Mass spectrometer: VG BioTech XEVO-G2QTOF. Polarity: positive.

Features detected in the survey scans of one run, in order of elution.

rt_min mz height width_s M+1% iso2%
5.37 719.335 5.6e2 1 - -
5.38 565.211 7.9e2 3 20 -
5.38 397.134 5.2e2 2 22 -
5.38 471.273 4.1e2 1 - -
5.38 740.352 3.5e2 1 - -
5.39 567.237 5.0e2 1 - -
5.39 558.273 4.5e2 1 - -
5.39 576.289 3.3e2 1 - -
5.40 584.239 4.0e2 1 - -
5.40 559.302 3.4e2 0 - -
5.40 576.309 3.3e2 2 - -
5.40 590.270 4.5e2 1 - -
5.40 585.234 4.4e2 1 - -
5.41 559.286 3.4e2 2 - -
5.41 785.418 3.5e2 1 - -
5.41 170.085 3.4e2 2 - -
5.41 110.022 3.3e2 1 - -
5.41 794.336 3.2e2 1 - -
5.41 805.344 7.3e2 1 - -
5.41 405.277 5.6e2 2 - -
5.42 689.350 5.0e2 2 - -
5.42 576.299 4.9e2 1 - -
5.42 769.388 7.0e2 2 19 -
5.42 784.389 6.8e2 1 - -
5.42 806.353 4.1e2 2 - -
5.42 559.298 3.6e2 1 59 -
5.42 610.304 5.8e2 2 43 17
5.42 255.209 4.9e2 1 - -
5.42 422.193 4.4e2 2 - -
5.43 501.324 6.1e2 3 - -
5.43 443.303 5.2e2 2 - -
5.43 592.296 3.4e2 3 - -
5.43 459.312 3.3e2 2 45 -
5.43 708.347 4.1e2 1 - -
5.43 255.215 3.9e2 1 - -
5.43 422.201 5.9e2 2 - -
5.43 769.370 3.5e2 1 - -
5.43 558.303 4.6e2 1 - -
5.43 155.107 3.6e2 3 - -
5.43 610.295 3.2e2 2 - -
5.44 784.441 4.3e2 2 - -
5.44 769.400 4.2e2 3 38 -
5.44 806.336 3.1e2 3 - -
5.44 558.282 3.4e2 1 - -
5.45 784.389 4.2e2 1 - -
5.45 130.966 3.8e2 2 - -
5.45 796.367 3.6e2 1 - -
5.45 785.398 4.1e2 1 - -
5.46 583.215 3.0e2 2 - -
5.46 737.337 6.3e2 1 - -
5.46 784.426 4.4e2 1 - -
5.46 110.020 4.0e2 2 - -
5.46 405.283 3.8e2 1 - -
5.46 796.376 3.5e2 1 - -
5.46 442.308 8.4e2 1 - -
5.47 485.257 3.5e2 1 - -
5.47 533.208 6.2e2 1 - -
5.47 575.284 4.2e2 1 - -
5.47 442.291 4.2e2 1 - -
5.48 767.377 3.4e2 1 - -
5.48 169.976 4.0e2 4 - -
5.48 423.292 6.2e2 1 - -
5.48 737.344 4.4e2 0 - -
5.48 534.232 4.0e2 1 - -
5.48 112.018 5.7e2 5 - -
5.48 575.288 4.4e2 3 - -
5.49 594.292 4.0e2 1 - -
5.49 425.270 3.2e2 1 - -
5.49 365.143 8.2e2 2 - -
5.49 454.261 3.3e2 1 - -
5.49 283.205 6.4e2 2 - -
5.49 534.223 8.5e2 3 - -
5.49 436.258 4.6e2 1 - -
5.49 552.235 4.0e2 2 - -
5.49 239.176 3.1e2 1 - -
5.50 560.306 4.9e2 1 - -
5.50 391.157 3.3e2 2 - -
5.50 548.208 3.8e2 1 - -
5.50 471.274 3.2e2 1 - -
5.51 560.296 4.9e2 1 29 -
5.51 283.210 5.1e2 1 - -
5.51 592.309 6.0e2 1 - -
5.51 549.204 3.5e2 1 - -
5.51 439.282 3.5e2 1 - -
5.52 130.967 4.2e2 1 - -
5.53 409.161 3.5e2 1 - -
5.54 153.129 3.1e2 0 - -
5.55 1203.437 7.8e2 1 - -
5.55 1185.451 3.5e2 1 - -
5.55 1104.475 3.7e2 1 - -
5.56 639.185 6.3e2 2 - -
5.56 1183.420 4.5e2 1 - -
5.56 505.277 3.2e2 1 - -
5.56 618.255 6.2e2 0 - -
5.56 639.200 3.9e2 1 - -
5.56 549.213 3.7e2 1 - -
5.56 1123.518 7.4e2 1 - -
5.56 646.293 3.5e2 0 - -
5.56 124.084 5.6e2 3 - -
5.56 450.239 4.6e2 2 - -
